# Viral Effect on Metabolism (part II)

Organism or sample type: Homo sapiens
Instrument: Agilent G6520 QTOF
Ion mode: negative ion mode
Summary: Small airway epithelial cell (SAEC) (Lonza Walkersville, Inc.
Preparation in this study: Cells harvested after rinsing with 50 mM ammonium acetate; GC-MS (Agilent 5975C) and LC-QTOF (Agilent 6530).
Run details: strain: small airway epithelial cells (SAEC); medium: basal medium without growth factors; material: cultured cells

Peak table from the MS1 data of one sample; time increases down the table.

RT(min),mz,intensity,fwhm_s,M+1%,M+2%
4.53,427.319,1.7e3,17,-,-
4.53,373.173,1.7e3,20,-,-
4.53,359.123,1.5e3,34,-,-
4.53,221.072,1.3e3,8,-,-
4.54,337.237,3.6e3,11,-,-
4.54,271.227,3.4e3,25,-,-
4.54,185.154,2.8e3,27,-,-
4.54,325.183,2.5e3,42,-,-
4.54,233.001,1.7e3,6,-,-
4.54,129.091,1.3e3,82,-,-
4.54,984.994,1.3e3,55,-,-
4.54,313.234,1.2e3,5,-,-
4.54,383.120,1.2e3,40,-,-
4.56,261.057,2.7e3,12,-,-
4.56,235.046,1.4e3,10,-,-
4.56,214.051,1.2e3,9,-,-
4.58,263.048,2.6e3,16,-,-
4.58,121.029,2.2e3,62,-,-
4.58,240.079,1.3e3,18,-,-
4.59,115.066,2.7e3,34,-,-
4.59,355.110,1.5e3,13,-,-
4.59,165.023,1.4e3,86,-,-
4.63,444.971,2.0e3,35,-,-
4.63,369.116,1.8e3,27,-,-
4.63,258.921,1.1e3,90,-,-
4.64,325.029,2.0e3,7,-,-
4.64,174.055,1.9e3,13,-,-
4.64,340.137,1.7e3,28,-,-
4.64,341.109,1.2e3,13,-,-
4.66,217.024,3.9e3,13,-,-
4.66,221.016,2.5e3,33,-,-
4.66,263.043,2.4e3,6,-,-
4.66,268.154,1.4e3,15,-,-
4.66,365.258,1.2e3,9,-,-
4.66,117.004,1.2e3,7,-,-
4.68,202.054,2.7e3,58,-,-
4.68,352.077,1.2e3,12,-,-
4.68,277.054,1.2e3,15,-,-
4.69,240.081,1.6e3,15,-,-
4.69,366.111,1.3e3,19,-,-
4.71,344.138,2.6e3,17,-,-
4.71,132.997,1.6e3,93,-,-
4.71,254.022,1.3e3,52,-,-
4.73,351.095,2.0e3,99,-,-
4.73,316.105,1.8e3,8,-,-
4.73,355.105,1.6e3,10,-,-
4.74,376.142,3.5e3,32,-,-
4.74,261.055,2.9e3,9,-,-
4.74,262.071,1.9e3,54,-,-
4.74,345.094,1.9e3,16,-,-
4.74,365.110,1.9e3,50,-,-
4.74,372.113,1.7e3,25,-,-
4.74,362.107,1.6e3,21,-,-
4.76,254.129,2.3e3,25,-,-
4.76,394.975,2.1e3,106,-,-
4.76,287.101,1.7e3,30,-,-
4.76,239.020,1.5e3,24,-,-
4.78,257.041,1.2e3,13,-,-
4.78,154.051,1.2e3,11,-,-
4.78,237.014,1.1e3,8,-,-
4.81,165.020,1.4e3,45,-,-
4.81,271.027,1.4e3,27,-,-
4.81,361.116,1.1e3,38,-,-
4.83,255.026,1.7e3,14,-,-
4.86,263.043,3.1e3,11,-,-
4.86,383.141,3.1e3,20,35,-
4.86,390.152,1.9e3,36,-,-
4.86,226.072,1.8e3,17,-,-
4.86,433.296,1.7e3,14,-,-
4.86,205.082,1.6e3,8,-,-
4.86,326.125,1.6e3,17,-,-
4.86,365.259,1.5e3,9,-,-
4.86,114.153,1.1e3,51,-,-
4.88,383.145,3.1e3,13,36,-
4.88,347.009,1.3e3,85,-,-
4.88,212.074,1.1e3,47,-,-
4.89,147.045,3.5e3,30,-,-
4.89,233.001,1.7e3,9,-,-
4.91,416.154,1.8e3,32,-,-
4.91,388.131,1.5e3,44,-,-
4.91,188.036,1.4e3,48,-,-
4.93,374.127,2.0e3,34,-,-
4.94,171.009,1.8e3,37,-,-
4.94,352.035,1.7e3,12,-,-
4.94,301.071,1.5e3,18,-,-
4.94,431.168,1.2e3,27,-,-
4.96,194.986,1.4e3,54,-,-
4.96,176.983,1.3e3,17,-,-
4.98,280.986,3.1e3,30,-,-
4.98,263.099,1.3e3,6,-,-
4.99,744.952,1.7e3,222,-,-
5.01,401.114,2.2e3,37,-,-
5.01,248.052,1.9e3,13,-,-
5.01,433.288,1.4e3,8,-,-
5.01,265.044,1.4e3,6,-,-
5.01,433.149,1.2e3,29,-,-
5.01,299.070,1.2e3,23,-,-
5.03,261.053,3.4e3,46,-,-
5.03,325.024,2.6e3,24,-,-
5.03,407.172,1.4e3,26,-,-
5.03,289.076,1.2e3,32,-,-
5.04,1168.704,1.9e3,39,-,-
5.06,205.072,2.1e3,12,-,-
5.06,397.137,1.6e3,45,-,-
5.06,365.263,1.4e3,8,-,-
5.06,171.102,1.2e3,49,-,-
5.08,142.066,2.1e3,33,-,-
5.08,1149.689,1.2e3,41,-,-
5.09,1167.700,3.1e3,35,-,-
5.09,226.069,1.8e3,9,-,-
5.09,383.135,1.2e3,7,-,-
5.11,287.102,1.7e3,15,-,-
5.11,327.015,1.3e3,39,-,-
5.13,248.048,2.1e3,41,-,-
5.14,330.980,3.0e3,235,-,-
5.14,307.013,1.5e3,58,-,-
5.14,265.048,1.4e3,9,-,-
5.14,447.271,1.2e3,35,-,-
5.16,1169.711,1.5e3,35,-,-
5.16,344.983,1.5e3,63,-,-
5.16,598.307,1.3e3,43,-,-
5.16,261.125,1.2e3,11,-,-
5.16,423.101,1.2e3,9,-,-
5.16,530.965,1.1e3,47,-,-
5.18,339.033,2.7e3,91,24,-
5.18,136.937,2.3e3,173,-,-
5.18,581.365,1.4e3,237,-,-
5.19,237.091,1.3e3,28,-,-
5.19,135.971,1.2e3,71,-,-
5.21,494.968,2.1e3,209,-,-
5.21,388.136,1.6e3,28,-,-
5.21,623.321,1.5e3,31,-,-
5.21,316.062,1.2e3,48,-,-
5.24,621.304,3.7e3,34,-,-
5.24,226.072,1.6e3,13,-,-
5.24,423.096,1.6e3,35,-,-
5.24,183.009,1.4e3,27,-,-
5.26,345.090,2.6e3,47,-,-
5.28,325.021,3.1e3,35,27,-
5.28,263.042,2.4e3,54,-,-
5.28,870.618,2.0e3,23,63,-
5.28,433.293,1.9e3,62,-,-
5.28,868.605,1.5e3,18,55,-
5.28,232.923,1.3e3,64,-,-
5.28,583.340,1.2e3,47,-,-
5.29,622.311,1.7e3,34,-,-
5.29,607.381,1.3e3,172,-,-
5.31,293.098,1.9e3,27,-,-
5.31,866.588,1.7e3,19,41,-
5.31,130.060,1.4e3,6,-,-
5.33,293.095,1.9e3,28,-,-
5.33,173.957,1.4e3,166,-,-
5.33,864.570,1.3e3,22,-,-
5.33,432.262,1.2e3,56,-,-
5.34,129.089,3.4e3,56,-,-
5.34,597.304,3.3e3,43,-,-
5.34,233.001,2.1e3,22,-,-
5.34,430.974,1.9e3,100,-,-
5.34,265.035,1.4e3,14,-,-
5.34,327.013,1.4e3,19,-,-
5.38,352.035,1.4e3,21,-,-
5.39,380.975,2.1e3,248,-,-
5.39,544.965,1.8e3,217,-,-
5.39,115.043,1.5e3,6,-,-
5.39,341.030,1.5e3,63,-,-
5.39,271.025,1.4e3,7,-,-
5.39,334.146,1.2e3,22,-,-
5.39,862.554,1.2e3,17,-,-
5.41,269.044,1.3e3,40,-,-
5.41,798.561,1.2e3,19,-,-
5.43,694.955,1.9e3,232,-,-
5.43,480.969,1.5e3,233,-,-
5.44,834.526,3.8e3,20,-,-
5.44,291.101,1.6e3,61,-,-
5.44,174.957,1.3e3,169,-,-
5.46,130.086,1.3e3,20,-,-
5.48,225.079,3.5e3,199,-,-
5.48,248.054,2.0e3,32,-,-
5.48,334.140,1.2e3,7,-,-
5.49,835.528,2.0e3,22,-,-
5.49,271.020,1.2e3,16,-,-
5.51,255.028,1.9e3,88,-,-
5.51,318.147,1.3e3,95,-,-
5.53,832.509,1.3e3,24,-,-
5.54,352.036,1.6e3,17,-,-
5.58,187.134,3.0e3,60,-,-
5.59,571.287,1.7e3,34,-,-
5.61,774.554,1.9e3,33,57,-
5.63,233.001,2.1e3,26,-,-
5.63,352.041,1.7e3,14,-,-
5.64,280.984,3.1e3,266,-,-
5.64,772.546,1.7e3,25,-,-
5.66,180.992,3.1e3,157,-,-
5.66,115.041,1.9e3,34,-,-
5.66,132.011,1.3e3,7,-,-
5.66,262.076,1.3e3,7,-,-
5.68,644.958,1.9e3,222,-,-
5.68,789.799,1.2e3,12,-,-
5.68,770.532,1.1e3,25,58,-
5.69,826.500,2.0e3,21,55,29
5.71,444.973,2.0e3,180,-,-
5.71,234.048,1.8e3,94,-,-
5.71,261.125,1.2e3,54,-,-
5.71,447.268,1.1e3,34,-,-
5.73,824.485,1.5e3,27,63,-
5.78,809.513,3.0e3,31,-,-
5.78,199.170,1.7e3,219,-,-
5.78,194.988,1.3e3,24,-,-
5.81,279.083,1.9e3,43,-,-
5.84,571.287,1.2e3,27,-,-
5.86,121.029,2.0e3,80,-,-
5.86,137.026,1.5e3,38,-,-
5.86,262.075,1.3e3,8,-,-
5.88,447.271,1.1e3,30,-,-
5.89,248.059,1.4e3,20,-,-
5.89,365.263,1.4e3,61,-,-
5.89,745.519,1.2e3,30,-,-
5.89,265.025,1.2e3,11,-,-
5.89,135.033,1.2e3,23,-,-
5.91,301.071,1.8e3,95,-,-
5.91,343.084,1.3e3,31,-,-
5.91,334.142,1.1e3,25,-,-
5.93,407.277,1.1e3,20,-,-
5.94,744.516,2.4e3,28,-,-
5.94,271.018,1.1e3,8,-,-
5.98,352.041,2.5e3,24,-,-
5.98,757.478,1.3e3,34,-,-
5.98,244.986,1.2e3,30,-,-
5.98,450.111,1.2e3,46,-,-
5.99,269.247,1.8e3,172,-,-
6.04,798.469,2.2e3,31,55,-
6.04,432.262,1.2e3,67,-,-
6.06,215.036,2.0e3,68,-,-
6.08,780.478,2.5e3,27,-,-
6.08,719.504,2.0e3,27,36,-
6.09,366.053,2.6e3,62,-,-
6.09,347.012,1.2e3,76,-,-
6.13,756.475,1.9e3,36,-,-
6.13,289.074,1.5e3,52,-,-
6.13,183.005,1.1e3,6,-,-
6.14,781.477,1.6e3,34,-,-
6.16,117.074,1.1e3,22,-,-
6.18,415.151,1.1e3,52,-,-
6.19,372.108,2.5e3,70,-,-
6.19,265.028,1.7e3,6,-,-
6.19,263.040,1.6e3,13,-,-
6.19,307.019,1.2e3,9,-,-
6.23,433.292,1.7e3,10,-,-
6.23,344.988,1.4e3,11,-,-
6.23,343.083,1.2e3,36,-,-
6.23,365.260,1.1e3,6,-,-
6.24,794.949,2.1e3,227,22,-
6.24,372.111,2.0e3,33,-,-
6.24,262.074,1.7e3,50,-,-
6.24,416.265,1.2e3,102,-,-
6.26,352.855,1.2e3,128,-,-
6.28,115.076,2.4e3,106,-,-
6.28,257.047,1.8e3,54,-,-
6.28,414.251,1.3e3,112,-,-
6.29,255.027,2.6e3,42,-,-
6.29,174.059,2.0e3,132,-,-
6.31,730.464,2.0e3,25,54,-
6.31,134.973,1.3e3,58,-,-
6.33,205.053,2.2e3,113,-,-
6.33,754.462,2.0e3,28,77,-
6.33,98.952,1.1e3,106,-,-
6.34,344.983,1.3e3,16,-,-
6.34,204.914,1.2e3,67,-,-
6.36,138.941,1.7e3,113,-,-
6.36,334.140,1.2e3,8,-,-
6.38,183.008,1.6e3,79,-,-
6.39,132.936,1.5e3,89,-,-
6.41,230.990,3.3e3,18,-,-
6.41,267.078,2.0e3,11,-,-
6.41,194.939,1.7e3,143,-,-
6.41,192.069,1.6e3,78,-,-
6.41,269.044,1.6e3,78,-,-
6.41,894.944,1.3e3,254,-,-
6.43,116.962,2.9e3,124,-,-
6.43,248.053,1.8e3,24,-,-
6.44,188.939,1.5e3,90,-,-
6.44,132.996,1.4e3,55,-,-
6.44,210.917,1.2e3,56,-,-
6.46,275.105,2.4e3,202,-,-
6.46,605.997,1.4e3,316,-,-
6.48,276.052,1.9e3,10,-,-
6.49,194.986,1.3e3,68,-,-
6.51,365.263,1.3e3,53,-,-
6.54,351.093,1.5e3,26,-,-
6.56,416.266,1.4e3,27,-,-
6.58,181.069,2.5e3,59,-,-
6.58,176.983,2.2e3,112,-,-
6.58,276.050,1.6e3,27,-,-
6.58,235.000,1.3e3,19,-,-
6.59,262.071,2.0e3,36,-,-
6.59,122.968,2.0e3,99,-,-
6.59,365.110,1.6e3,34,-,-
6.59,242.176,1.6e3,97,-,-
6.59,316.065,1.4e3,18,-,-
6.61,339.033,2.5e3,34,-,-
6.61,291.105,1.4e3,21,-,-
6.63,233.002,2.4e3,24,-,-
6.63,204.913,1.2e3,20,-,-
6.63,448.261,1.1e3,89,-,-
6.64,327.014,1.4e3,19,-,-
6.64,347.012,1.2e3,26,-,-
6.66,202.051,3.8e3,43,-,-
6.66,334.143,1.4e3,32,-,-
6.66,158.082,1.2e3,105,-,-
6.68,325.022,2.7e3,39,22,-
6.68,248.047,2.1e3,15,-,-
6.69,116.998,1.2e3,88,-,-
6.71,345.089,2.4e3,43,-,-
6.71,265.030,1.7e3,35,-,-
6.71,289.072,1.6e3,41,-,-
6.71,341.026,1.5e3,32,-,-
6.71,388.132,1.3e3,33,37,-
6.71,140.033,1.2e3,21,-,-
6.73,263.043,2.2e3,45,-,-
6.73,365.107,1.7e3,12,-,-
6.73,433.291,1.6e3,31,-,-
6.73,135.971,1.4e3,62,-,-
6.74,230.987,3.5e3,154,-,-
6.76,255.030,1.7e3,8,-,-
6.76,392.137,1.6e3,34,-,-
6.76,192.072,1.4e3,8,-,-
6.76,263.102,1.3e3,8,-,-
6.78,347.087,1.2e3,35,-,-
6.79,330.121,2.7e3,11,-,-
6.79,271.026,1.1e3,6,-,-
6.79,250.037,1.1e3,23,-,-
6.83,261.057,2.2e3,48,-,-
6.83,594.962,1.9e3,243,-,-
6.84,273.010,1.3e3,12,-,-
6.86,74.025,3.2e3,83,-,-
6.86,391.091,1.4e3,14,-,-
6.88,223.014,1.7e3,20,-,-
6.89,359.068,2.2e3,68,-,-
6.91,287.101,1.8e3,182,-,-
6.91,392.129,1.2e3,9,-,-
6.93,330.114,2.6e3,5,-,-
6.93,348.117,2.4e3,26,-,-
6.94,235.179,1.5e3,17,-,-
6.96,344.103,1.5e3,10,-,-
6.98,359.127,1.6e3,22,-,-
6.99,237.090,1.3e3,37,-,-
7.01,384.143,2.7e3,72,-,-
7.01,135.971,1.2e3,106,-,-
7.04,165.022,1.1e3,32,-,-
7.06,358.134,3.8e3,74,-,-
7.08,218.996,1.5e3,16,-,-
7.11,435.119,1.4e3,28,-,-
7.11,394.229,1.3e3,35,-,-
7.13,426.155,1.3e3,52,-,-
7.14,311.168,1.6e3,153,-,-
7.16,291.127,2.9e3,55,-,-
7.18,292.058,2.2e3,33,-,-
7.18,319.026,2.2e3,36,-,-
7.18,439.189,1.3e3,18,-,-
7.21,262.073,1.1e3,65,-,-
7.23,331.086,3.0e3,65,-,-
7.23,513.110,2.0e3,38,22,-
7.24,681.160,1.2e3,55,-,-
7.26,430.975,2.0e3,106,-,-
7.28,435.115,1.5e3,14,-,-
7.28,969.001,1.2e3,37,-,-
7.29,124.999,2.0e3,21,-,-
7.29,205.048,1.8e3,35,-,-
7.36,498.139,2.3e3,63,-,-
7.36,359.131,1.7e3,26,-,-
7.36,499.136,1.4e3,63,-,-
7.39,267.081,3.0e3,91,23,-
7.39,439.185,1.4e3,62,47,-
7.41,449.127,1.7e3,72,-,-
7.41,359.070,1.7e3,23,-,-
7.41,293.177,1.5e3,111,-,-
7.44,359.127,1.6e3,14,-,-
7.46,455.182,1.7e3,66,-,-
7.48,242.076,2.4e3,59,-,-
7.48,144.994,2.0e3,11,-,-
7.49,263.033,2.1e3,12,-,-
7.51,344.096,1.4e3,18,-,-
7.53,319.025,2.1e3,44,-,-
7.54,427.179,1.2e3,38,38,-
7.54,300.112,1.2e3,44,-,-
7.56,205.018,3.3e3,63,-,-
7.56,124.996,2.2e3,33,-,-
7.59,130.993,3.0e3,260,-,-
7.61,435.120,1.3e3,23,-,-
7.61,134.047,1.2e3,48,-,-
7.63,223.016,1.2e3,35,-,-
7.63,237.093,1.1e3,14,-,-
7.64,243.038,1.1e3,43,-,-
7.66,249.034,2.8e3,30,-,-
7.69,144.996,2.1e3,70,-,-
7.71,359.130,1.7e3,24,-,-
7.73,190.054,1.6e3,98,-,-
7.74,426.153,1.4e3,25,-,-
7.76,394.977,1.8e3,11,-,-
7.76,205.048,1.6e3,12,-,-
